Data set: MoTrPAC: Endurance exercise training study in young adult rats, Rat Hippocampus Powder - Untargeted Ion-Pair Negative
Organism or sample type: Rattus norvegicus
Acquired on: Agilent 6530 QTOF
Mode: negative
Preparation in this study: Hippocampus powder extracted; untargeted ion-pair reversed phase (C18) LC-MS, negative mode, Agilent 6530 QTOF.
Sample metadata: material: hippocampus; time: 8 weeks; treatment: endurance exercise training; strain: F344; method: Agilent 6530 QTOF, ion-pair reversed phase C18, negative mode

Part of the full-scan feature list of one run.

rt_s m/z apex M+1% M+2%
17 980.017 3.7e5 24 5
17 982.992 4.3e4 20 -
17 955.972 3.7e4 21 34
17 1033.987 2.8e4 - -
17 965.999 7.8e3 23 -
61 463.009 1.6e4 - -
61 740.965 1.2e4 - -
61 447.034 8.7e3 - -
61 806.992 8.0e3 - -
61 545.009 6.2e3 - -
61 365.032 5.3e3 - -
62 582.980 3.3e4 - -
62 1056.890 2.0e4 - -
62 1040.915 1.6e4 - -
62 1138.892 1.3e4 34 -
62 478.983 1.2e4 - -
62 838.942 1.0e4 - -
62 926.967 9.3e3 - -
62 658.963 9.2e3 42 60
62 201.026 6.3e3 - -
62 576.960 5.7e3 - -
68 712.947 1.2e5 17 39
68 614.964 1.2e5 16 32
68 696.972 1.1e5 20 34
68 794.955 1.1e5 19 41
68 141.025 1.1e5 6 -
68 810.930 9.3e4 20 48
68 598.989 8.8e4 17 26
68 892.938 8.4e4 25 50
68 778.980 8.1e4 21 36
68 876.963 7.5e4 23 40
68 630.939 7.0e4 16 40
68 728.922 6.7e4 17 43
68 680.997 6.6e4 20 27
68 516.982 6.2e4 14 28
68 974.945 6.2e4 28 49
68 908.912 6.0e4 22 57
68 418.999 5.6e4 12 18
68 990.920 5.6e4 34 63
68 532.957 5.3e4 12 32
68 434.974 5.1e4 11 23
68 1072.928 4.7e4 37 58
68 826.904 4.4e4 19 56
68 583.014 4.0e4 17 18
68 1088.903 3.9e4 38 74
68 958.970 3.9e4 27 42
68 321.016 3.8e4 13 10
68 1006.895 3.8e4 30 68
68 336.991 3.7e4 11 16
68 1056.953 3.6e4 35 52
68 157.000 3.5e4 - -
68 1170.910 3.1e4 49 72
68 1154.936 3.0e4 44 63
68 924.887 2.6e4 23 66
68 1104.878 2.2e4 37 76
68 1186.886 2.1e4 57 89
68 1040.977 1.9e4 33 45
68 646.914 1.9e4 21 52
68 1138.958 1.8e4 40 45
68 239.008 1.8e4 - -
68 450.948 1.7e4 15 33
68 548.931 1.7e4 17 42
68 352.966 1.5e4 - -
68 744.896 1.5e4 21 54
68 1022.869 1.5e4 26 68
68 485.032 1.4e4 21 -
68 223.034 1.4e4 - -
68 59.018 1.2e4 - -
68 814.929 1.2e4 - -
68 1122.982 9.8e3 36 -
68 912.910 9.5e3 - -
68 896.937 9.5e3 - -
68 567.040 9.4e3 - -
68 1091.907 8.6e3 87 23
68 1025.001 8.4e3 40 -
68 387.049 8.1e3 - -
68 1010.894 7.9e3 - -
68 944.994 7.8e3 - -
68 978.945 7.7e3 34 -
68 1114.932 7.4e3 55 -
68 1130.910 7.2e3 69 -
68 1120.853 7.0e3 - -
68 844.878 6.7e3 - -
68 700.971 6.7e3 - -
68 1190.887 6.5e3 30 -
68 732.920 6.2e3 - -
68 1121.917 6.1e3 - -
68 1179.904 6.1e3 73 -
68 1024.926 6.0e3 61 -
68 1108.877 5.9e3 - -
68 830.903 5.9e3 - -
68 1031.925 5.9e3 102 51
68 634.937 5.9e3 - -
68 1162.923 5.8e3 - -
68 1105.938 5.5e3 - -
68 1113.932 5.5e3 - -
68 880.962 5.4e3 - -
68 1196.933 5.4e3 68 -
68 1122.851 5.3e3 - -
69 501.006 3.9e4 15 19
69 860.987 3.9e4 26 39
69 763.005 3.7e4 23 28
69 403.024 2.9e4 14 14
69 665.022 2.3e4 17 19
69 942.995 1.9e4 - -
69 305.041 1.7e4 - -
69 842.880 1.0e4 - -
69 798.954 8.2e3 - -
69 716.945 7.9e3 - -
69 618.963 6.2e3 - -
74 145.062 4.3e4 6 -
75 402.164 2.3e4 14 -
75 214.049 1.1e4 - -
75 659.266 5.8e3 - -
76 381.111 5.2e4 14 7
76 631.139 4.1e4 - -
76 756.154 4.0e4 - -
76 881.168 3.0e4 - -
76 624.066 2.1e4 - -
76 506.124 1.7e4 - -
76 839.122 1.6e4 - -
76 971.209 1.3e4 - -
76 1138.267 1.3e4 - -
76 589.093 1.2e4 - -
76 876.094 1.0e4 - -
76 846.195 1.0e4 - -
76 714.108 9.3e3 - -
76 751.079 9.0e3 - -
76 875.099 6.0e3 - -
76 357.072 5.9e3 - -
77 499.052 3.2e4 - -
77 630.121 3.2e4 - -
77 755.136 2.1e4 - -
77 762.207 1.8e4 - -
77 1012.237 1.5e4 - -
77 79.958 8.1e3 - -
77 720.163 7.8e3 - -
77 1014.251 7.5e3 - -
77 501.050 6.5e3 - -
78 249.022 7.3e4 7 11
78 505.106 3.3e4 - -
78 636.176 3.2e4 - -
78 637.192 2.4e4 - -
78 892.260 2.2e4 - -
78 886.205 2.1e4 - -
78 761.191 1.5e4 - -
78 768.261 1.2e4 - -
78 339.063 7.6e3 - -
78 1023.327 7.2e3 91 -
78 595.147 6.3e3 - -
79 124.008 7.9e4 3 6
79 511.161 2.9e4 - -
79 905.384 1.8e4 35 15
79 1160.453 1.5e4 60 35
79 898.314 1.5e4 45 -
79 643.248 1.3e4 - -
79 380.091 1.1e4 - -
79 767.244 1.1e4 - -
79 642.230 9.3e3 - -
79 1154.398 7.1e3 - -
79 1029.382 5.7e3 79 -
80 779.354 1.4e5 29 11
80 1172.561 6.3e4 51 20
80 648.285 3.7e4 - -
80 386.146 2.7e4 - -
80 654.340 2.5e4 29 6
80 773.299 2.4e4 28 -
80 517.216 2.2e4 26 -
80 904.369 1.6e4 - -
80 255.077 1.4e4 9 -
80 649.297 1.4e4 25 -
80 1166.506 1.3e4 54 31
80 387.164 1.2e4 - -
80 910.423 1.2e4 86 26
80 1035.436 7.3e3 60 33
81 1178.616 2.6e4 54 16
81 392.201 2.2e4 19 -
81 785.409 2.2e4 31 -
81 130.062 1.5e4 - -
81 523.270 1.2e4 20 -
81 88.041 1.1e4 - -
81 261.131 1.1e4 - -
81 916.478 8.1e3 47 -
82 851.400 1.1e4 43 -
82 595.317 6.9e3 - -
82 857.455 6.2e3 - -
83 466.124 1.0e4 21 -
83 472.178 6.5e3 - -
85 585.216 9.3e3 18 -
85 265.027 5.3e3 - -
86 140.012 1.3e4 - -
86 323.078 9.3e3 10 -
86 595.166 7.0e3 - -
86 726.236 6.1e3 - -
87 281.031 1.7e4 - -
87 464.097 1.6e4 - -
87 736.185 1.1e4 29 -
87 877.204 5.4e3 25 -
90 788.182 5.4e3 29 -
92 605.116 1.3e4 18 8
92 1028.173 5.7e3 30 -
92 909.136 5.2e3 26 -
94 887.154 6.5e3 30 18
95 845.107 6.9e3 26 -
113 116.929 1.2e4 - -
120 135.032 7.0e3 - -
130 180.067 5.7e3 - -
135 151.026 1.7e4 - -
142 396.139 1.3e4 22 -
142 380.177 7.3e3 - -
142 283.164 6.5e3 - -
143 243.062 3.5e4 13 4
143 374.157 3.1e4 21 5
143 561.170 6.0e3 27 41
146 487.131 3.6e4 23 5
217 366.999 7.5e3 - -
220 245.971 1.8e4 - -
222 331.046 6.8e3 17 -
222 201.981 5.5e3 - -
223 183.971 2.0e4 - -
223 102.056 1.0e4 6 -
223 414.127 7.7e3 19 -
224 132.924 6.6e3 - -
225 146.046 6.6e4 8 2
225 115.921 6.9e3 - -
226 215.961 8.9e3 22 -
227 99.926 7.4e3 - -
256 115.921 1.5e4 - -
256 132.031 7.9e3 - -
257 231.956 1.0e4 17 -
257 132.924 8.7e3 - -
257 143.976 6.5e3 - -
257 99.926 6.4e3 - -
273 980.017 3.7e5 24 4
273 1040.038 3.3e4 - -
273 955.971 2.1e4 - -
273 1051.946 1.1e4 36 -
274 1037.931 3.2e4 31 11
274 1079.941 1.3e4 39 18
274 1122.958 5.2e3 - -
281 158.939 6.5e3 - -
281 116.929 6.5e3 - -
294 487.100 1.7e4 17 -
294 547.121 1.6e4 23 6
294 605.036 5.7e3 31 18
313 445.053 1.7e4 20 5
333 547.083 5.2e3 - -
334 273.038 3.0e4 12 3
340 175.025 2.5e4 8 -
341 493.017 9.2e3 28 16
341 173.009 8.4e3 - -
342 440.106 4.5e4 23 5
342 533.186 2.1e4 27 7
342 134.047 1.6e4 12 -
342 586.098 1.2e4 - -
342 587.104 9.3e3 30 13
342 326.111 8.1e3 - -
342 266.089 7.3e3 - -
342 380.030 5.3e3 26 -
343 1087.324 6.1e3 43 29
344 511.028 6.4e3 30 -
351 147.030 6.4e3 - -
352 191.020 1.5e4 10 -
352 209.031 7.3e3 - -
353 500.126 2.5e4 23 -
353 308.099 2.3e4 13 -
353 617.205 2.2e4 25 6
353 518.137 7.8e3 36 -
353 639.187 5.3e3 20 -
354 554.149 2.7e4 21 -
354 245.043 1.5e4 10 -
354 87.009 5.7e3 - -
355 406.075 1.3e4 15 -
356 582.068 8.9e3 16 -
356 680.045 5.7e3 15 -
356 722.988 5.4e3 17 -
357 194.947 6.5e4 - -
357 96.970 3.9e4 - -
357 292.924 3.8e4 - -
357 176.936 2.6e4 - -
357 390.901 2.0e4 - -
357 488.877 1.4e4 - -
357 78.960 1.3e4 - -
357 586.854 8.1e3 - -
357 639.766 7.6e3 - -
361 955.972 1.3e4 25 -
373 639.011 7.7e3 - -
374 519.052 2.4e4 18 -
375 134.895 1.4e4 - -
376 801.064 8.9e3 25 10
376 136.892 5.6e3 - -
384 1010.027 1.0e4 24 -
402 431.037 8.1e3 13 -
403 625.032 8.0e3 16 -
403 797.046 5.2e3 28 -
404 343.020 4.9e4 9 3
404 537.016 3.6e4 12 7
404 709.029 2.1e4 13 7
404 171.007 1.9e4 7 4
404 903.026 1.4e4 23 8
404 731.011 1.1e4 20 9
404 365.003 1.1e4 13 -
404 515.034 7.9e3 - -
404 1091.004 6.3e3 56 19
404 828.988 5.8e3 19 -
404 897.009 5.2e3 - -
405 1097.020 7.3e3 26 -
407 558.999 6.4e3 12 -
409 270.932 7.9e3 - -
409 866.080 6.7e3 - -
409 694.067 5.3e3 - -
410 500.072 3.9e4 15 9
410 672.085 2.5e4 32 15
410 829.136 1.5e4 27 18
410 1001.150 1.4e4 49 24
410 566.106 1.4e4 22 -
410 598.048 7.4e3 29 -
410 844.097 6.2e3 86 32
410 927.113 5.6e3 35 26
410 522.054 5.2e3 - -
411 478.090 1.6e5 18 8
411 807.155 5.6e4 31 16
411 823.122 1.2e4 30 18
411 1136.221 9.6e3 49 33
411 979.167 8.7e3 - -
411 1152.194 5.5e3 47 -
412 651.110 1.8e4 24 19
412 958.191 1.8e4 42 25
412 980.172 1.1e4 49 26
412 976.163 9.6e3 38 61
412 404.051 5.5e3 24 -
413 306.077 6.3e5 13 6
413 613.161 3.1e5 27 13
413 635.142 2.0e5 27 14
413 964.207 2.0e4 43 25
413 272.089 1.2e4 - -
413 942.225 9.5e3 38 18
414 498.103 9.8e3 23 -
414 657.124 9.1e3 49 -
414 669.080 8.6e3 40 64
414 191.020 7.5e3 - -
415 733.119 1.2e4 26 -
415 473.102 9.0e3 21 16
416 328.058 1.7e4 15 -
416 418.069 1.3e4 13 9
416 607.133 9.4e3 28 15
417 1076.199 7.3e3 43 -
418 763.099 9.4e3 30 19
418 881.110 5.3e3 34 -
419 440.051 1.8e4 18 9
419 769.116 1.2e4 33 -
419 867.093 5.3e3 35 -
419 897.073 5.2e3 35 -
421 536.095 2.0e4 25 12
421 462.033 5.8e3 25 -
422 558.077 6.4e3 35 -
430 774.096 6.3e4 27 7
430 892.122 1.5e4 32 10
430 796.077 1.3e4 33 11
430 969.186 8.5e3 55 19
431 834.116 1.0e4 35 13
432 662.103 3.5e5 26 7
432 540.054 2.0e5 20 5
432 993.658 5.2e4 80 -
432 760.078 4.0e4 28 11
432 932.633 5.4e3 76 -
433 1004.647 1.2e4 65 -
433 762.029 8.6e3 41 17
433 562.036 7.3e3 20 -
434 744.105 2.3e4 32 11
434 684.084 1.9e4 25 9
434 782.060 6.0e3 - -
435 644.039 6.9e3 20 -
437 725.097 1.5e4 29 9
438 985.153 2.9e4 38 14
438 922.132 2.2e4 39 11
438 1007.135 1.2e4 37 18
438 692.113 8.0e3 29 -
438 747.080 6.2e3 30 11
439 944.113 8.7e3 31 13
440 982.992 8.8e3 - -
440 582.075 6.2e3 32 -
444 146.966 9.1e3 - -
461 608.117 5.5e3 35 21
462 378.097 1.9e4 17 7
462 704.118 6.4e3 29 -
462 400.079 5.9e3 20 -
463 325.014 6.1e3 - -
463 660.109 5.3e3 23 -
464 638.127 1.3e4 28 11
464 259.022 7.6e3 11 -
465 519.051 7.2e3 24 -
472 493.027 2.2e4 16 7
472 583.058 1.8e4 18 7
472 515.009 6.2e3 24 -
473 647.065 1.4e5 22 7
473 669.046 1.9e4 24 -
473 323.029 1.9e4 14 -
473 971.099 1.5e4 35 19
473 345.011 6.4e3 14 -
